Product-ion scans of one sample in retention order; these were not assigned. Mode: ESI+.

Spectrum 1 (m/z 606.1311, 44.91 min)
strong (>30%): 481.042
medium (5-30%): 177.206 221.243 243.224 251.763 295.706 317.659 353.225 377.134 399.086 428.258 472.372 473.030 540.036 561.738 562.718 584.322 591.544
weak (<5%): 265.332 309.117 340.348 355.678

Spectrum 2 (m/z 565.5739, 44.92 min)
strong (>30%): 557.101
medium (5-30%): 458.856 558.093

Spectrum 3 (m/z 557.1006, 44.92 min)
strong (>30%): 327.847 450.430 458.997
medium (5-30%): 177.165 221.270 243.221 251.759 265.056 273.734 285.315 295.871 305.806 329.200 349.999 371.873 436.654 459.928 512.950 513.593 535.061
weak (<5%): 309.309 547.567

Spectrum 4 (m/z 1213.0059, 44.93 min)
strong (>30%): 1193.737 1194.821 1195.787 1196.830
medium (5-30%): 265.234 309.232 353.393 397.259 441.390 485.451 529.287 573.528 661.520 943.691
weak (<5%): 705.540

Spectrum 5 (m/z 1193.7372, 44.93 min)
strong (>30%): 353.073 383.324 441.390 485.443 529.509 661.605 691.478 793.423 1105.841 1149.723
medium (5-30%): 265.248 283.169 338.899 396.749 397.371 515.603 573.353 617.213 647.647 662.721 705.499 706.361 710.837 735.424 749.707 797.915 837.264 841.753 885.725 929.720 943.446 956.708 973.888 1043.726 1087.630 1175.083

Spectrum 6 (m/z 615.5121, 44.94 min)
strong (>30%): 606.149 606.971
medium (5-30%): 356.187 480.855 481.582 563.255 607.693
weak (<5%): 251.809 399.993 584.837

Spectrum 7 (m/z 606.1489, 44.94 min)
strong (>30%): 481.026
medium (5-30%): 133.119 177.180 199.122 221.259 251.738 265.294 273.750 295.784 309.350 355.065 355.980 376.866 377.900 383.301 385.461 398.875 427.473 472.335 472.943 482.021 562.090 584.180 585.176 591.451
weak (<5%): 317.698 458.833

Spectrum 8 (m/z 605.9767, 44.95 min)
strong (>30%): 480.985
medium (5-30%): 133.108 177.108 199.172 221.229 243.273 251.768 273.758 296.075 309.354 317.761 353.433 354.820 355.750 376.854 378.130 397.097 399.277 562.202 563.318 584.296 591.358
weak (<5%): 436.893 564.519 597.198

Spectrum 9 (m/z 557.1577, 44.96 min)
strong (>30%): 327.890 450.399 458.805 459.563
medium (5-30%): 133.159 177.185 221.135 229.843 243.253 251.733 265.210 285.279 295.705 305.840 309.365 329.332 349.753 350.417 353.329 371.728 415.772 513.102 534.953
weak (<5%): 317.705 393.953 437.052 546.367

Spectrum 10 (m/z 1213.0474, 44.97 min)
strong (>30%): 1193.910 1194.824 1195.802
medium (5-30%): 309.244 353.362 397.338 441.274 529.365 617.429 1196.744
weak (<5%): 265.276 339.262 485.441 573.326 661.424 705.412 943.647

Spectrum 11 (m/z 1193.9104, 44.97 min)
strong (>30%): 309.309 339.268 353.239 383.130 397.423 441.369 469.237 573.352 617.595 661.330 705.573 749.660 823.330 886.204 943.813 973.768 1062.939 1105.301 1105.962 1149.783 1150.802
medium (5-30%): 381.456 415.166 471.271 485.388 559.685 571.645 603.062 620.410 691.483 709.705 798.891 842.875 881.676 955.639 1061.756

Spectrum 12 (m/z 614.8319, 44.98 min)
strong (>30%): 481.168 606.211
medium (5-30%): 251.802 273.853 562.295 607.224
weak (<5%): 229.840 355.950 377.017 399.654

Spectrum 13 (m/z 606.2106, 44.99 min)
strong (>30%): 481.017
medium (5-30%): 133.162 251.830 265.227 273.832 309.159 332.947 354.915 376.799 377.670 383.286 399.006 420.798 472.232 473.056 562.179 584.005 584.679 591.412
weak (<5%): 243.166 295.247 296.178 355.977 436.954 459.046

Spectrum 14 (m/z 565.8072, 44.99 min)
strong (>30%): 556.881 557.610
medium (5-30%): 431.035 459.104
weak (<5%): 371.935

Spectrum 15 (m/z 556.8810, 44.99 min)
strong (>30%): 327.692 458.793 459.492
medium (5-30%): 207.819 221.151 243.289 265.226 273.745 285.305 295.796 305.887 309.155 328.751 349.821 353.295 371.945 450.310 450.941 513.156 534.845 535.625 548.361
weak (<5%): 391.663 393.689

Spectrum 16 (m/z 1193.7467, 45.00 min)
strong (>30%): 265.289 339.359 353.139 363.394 383.176 397.462 441.426 515.553 529.433 531.432 573.424 617.379 661.430 705.641 749.446 751.468 777.715 794.320 973.918 999.603 1059.895 1062.066 1105.814 1106.857 1149.611 1150.961
medium (5-30%): 301.350 340.294 354.220 355.302 530.497 691.416 793.477 899.954 929.672 1132.035

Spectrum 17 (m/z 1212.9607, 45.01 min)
strong (>30%): 1193.805 1194.824 1195.863
medium (5-30%): 309.298 353.259 485.389 529.415 1196.892
weak (<5%): 397.353 617.305 943.655

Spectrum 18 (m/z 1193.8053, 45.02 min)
strong (>30%): 309.297 338.684 339.409 353.138 397.454 441.385 485.168 486.493 513.583 529.441 572.997 573.637 617.435 661.390 749.298 750.496 779.327 823.500 837.545 841.668 929.681 943.650 955.456 1087.838 1105.787 1149.722 1151.168
medium (5-30%): 265.324 427.375 618.588 645.653 735.501 752.734 793.549 999.753 1017.598

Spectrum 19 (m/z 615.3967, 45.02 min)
strong (>30%): 605.987 606.790
medium (5-30%): 251.755 295.828 377.719 480.923 481.550 562.200 607.724
weak (<5%): 229.832 317.922 399.777 563.201 597.623

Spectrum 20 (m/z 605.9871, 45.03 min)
strong (>30%): 472.444 481.011
medium (5-30%): 177.079 221.170 229.736 243.258 251.720 265.246 273.781 295.753 339.294 353.232 354.746 355.693 376.857 383.312 398.953 482.056 561.992 584.221 585.149
weak (<5%): 427.266 562.787 591.474

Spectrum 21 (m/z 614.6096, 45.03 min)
strong (>30%): 481.075 606.171
medium (5-30%): 221.256 251.894 273.800 376.987 398.808 482.115 562.237 607.136
weak (<5%): 229.852 317.791 383.422 584.224 585.222

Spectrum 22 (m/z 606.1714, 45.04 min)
strong (>30%): 480.951
medium (5-30%): 133.156 207.848 221.076 229.740 243.166 251.797 265.098 332.872 339.279 355.068 376.909 383.223 472.339 562.212 584.128 585.138
weak (<5%): 309.375 398.931 482.042 591.484

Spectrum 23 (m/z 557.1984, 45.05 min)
strong (>30%): 327.888 459.117
medium (5-30%): 133.147 177.201 207.766 221.240 229.822 243.032 251.799 265.226 285.239 295.687 305.863 309.379 317.830 329.116 349.827 371.748 450.336 451.158 513.095 535.126 548.429
weak (<5%): 415.257

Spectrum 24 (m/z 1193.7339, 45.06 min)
strong (>30%): 265.299 309.286 339.377 353.375 383.725 397.341 441.442 485.335 617.513 661.417 705.512 793.629 943.714 1087.539 1105.968 1107.018 1149.973
medium (5-30%): 267.230 381.691 487.596 529.405 530.567 531.663 558.733 573.541 574.496 603.714 619.716 648.788 797.913 824.045 881.743 944.543 974.014 1017.802 1150.900

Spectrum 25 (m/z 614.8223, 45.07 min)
strong (>30%): 481.093 605.957 606.734
medium (5-30%): 229.807 251.775 273.781 376.965 398.822 482.089 562.169 584.274 607.661
weak (<5%): 177.149 265.197 317.838 354.952 472.425

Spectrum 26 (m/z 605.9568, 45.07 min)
strong (>30%): 480.883
medium (5-30%): 133.170 177.205 207.834 221.158 229.826 243.273 251.800 265.280 295.704 317.704 333.028 353.297 376.809 472.459 473.187 481.567 562.147 583.912 584.846 591.406
weak (<5%): 309.362 354.679 383.449 397.301 445.678 458.832 506.560 564.523

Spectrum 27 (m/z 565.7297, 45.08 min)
strong (>30%): 557.044 557.661
medium (5-30%): 431.069 459.113
weak (<5%): 513.184

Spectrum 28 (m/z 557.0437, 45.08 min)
strong (>30%): 450.421 458.796 459.498
medium (5-30%): 177.221 221.169 243.204 265.171 285.209 295.698 305.892 309.353 327.869 329.383 349.747 350.409 371.717 393.788 513.165 535.025
weak (<5%): 548.616

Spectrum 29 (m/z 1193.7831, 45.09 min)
strong (>30%): 265.180 309.169 353.232 383.255 397.315 441.480 469.554 485.442 529.327 573.376 603.423 617.255 661.536 691.817 705.351 749.468 855.485 943.683 955.423 1105.728 1149.873 1150.992
medium (5-30%): 571.321 733.739 735.253 797.872 837.577 842.908 911.492 929.486 930.500 974.665 999.708 1043.832 1106.869 1131.690

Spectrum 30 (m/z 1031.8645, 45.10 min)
strong (>30%): 877.741 939.779 1013.748
medium (5-30%): 291.072 309.231 878.907 940.826 1014.754
weak (<5%): 995.675

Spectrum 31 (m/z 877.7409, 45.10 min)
strong (>30%): 373.371 527.448 723.561 803.737 859.730
medium (5-30%): 173.178 210.933 355.303 357.340 374.376 390.134 409.464 427.336 435.424 443.522 509.589 523.538 528.583 579.479 597.495 724.584 804.843
weak (<5%): 338.669 505.585 598.527 705.254

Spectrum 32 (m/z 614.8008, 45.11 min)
strong (>30%): 481.087 606.122
medium (5-30%): 376.937 607.154
weak (<5%): 273.804 295.718 398.973

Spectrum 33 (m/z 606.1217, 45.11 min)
strong (>30%): 480.820 481.472
medium (5-30%): 133.092 177.218 199.252 221.125 243.259 251.818 265.266 273.737 309.313 354.854 376.744 377.367 383.402 398.654 420.846 472.496 562.111 584.181 585.023 591.483
weak (<5%): 207.837 317.847 399.438 450.200 458.899 462.487 482.114 540.215

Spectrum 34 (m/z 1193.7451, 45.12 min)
strong (>30%): 309.331 383.470 397.363 441.289 485.407 573.358 617.253 691.706 911.610 1061.852 1105.655 1149.846
medium (5-30%): 310.208 311.367 339.304 353.365 487.523 513.699 531.390 557.724 603.418 663.500 705.464 749.411 754.628 779.485 793.422 867.271 881.874 882.766 925.647 943.751 1088.311 1106.702 1150.776 1173.706

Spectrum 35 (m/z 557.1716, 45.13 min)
strong (>30%): 450.504 459.031
medium (5-30%): 133.086 177.080 199.156 221.255 243.308 265.242 295.853 305.727 309.246 327.707 328.345 329.272 349.990 353.394 371.765 393.741 451.389 459.914 512.833 513.489 534.881 548.442
weak (<5%): 274.229 372.382 547.366

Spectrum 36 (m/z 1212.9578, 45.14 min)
strong (>30%): 1193.837 1194.814
medium (5-30%): 1195.878 1196.790
weak (<5%): 309.323 353.316 529.356 617.380

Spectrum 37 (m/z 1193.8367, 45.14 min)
strong (>30%): 353.239 397.273 485.345 573.606 617.462 943.555 1105.861 1149.816
medium (5-30%): 265.227 277.306 295.262 311.247 338.788 383.127 425.335 441.289 529.344 530.469 591.458 618.452 661.478 665.677 691.723 705.358 710.826 733.672 749.427 750.233 797.584 867.385 881.657 944.754 1061.953 1062.848 1087.680 1151.035

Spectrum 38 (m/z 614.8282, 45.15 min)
strong (>30%): 481.089 606.198
medium (5-30%): 273.786 377.037 482.045 562.168 607.135
weak (<5%): 251.718 295.909

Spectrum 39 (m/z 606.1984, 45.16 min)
strong (>30%): 480.998
medium (5-30%): 133.149 177.134 199.233 207.767 221.235 243.230 251.778 265.152 273.789 309.280 354.966 376.848 383.350 437.008 459.133 472.279 472.978 481.919 562.171 584.173
weak (<5%): 361.830 421.001 597.212

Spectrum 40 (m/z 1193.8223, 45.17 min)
strong (>30%): 265.142 274.904 293.252 295.686 309.377 311.214 383.399 397.412 398.394 399.393 441.437 485.254 487.424 529.473 559.286 573.345 603.328 617.518 661.553 691.300 705.427 735.443 793.493 855.693 929.662 943.646 1061.703 1105.434 1106.047 1106.879 1131.935 1149.748 1150.605
medium (5-30%): 340.275 679.464 926.011

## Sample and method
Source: Natrarchaeobius haloalkaliphilus
Instrument: LTQ XL
This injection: material: archaeal biomass lipid extract; setting: hypersaline lake isolate
Title: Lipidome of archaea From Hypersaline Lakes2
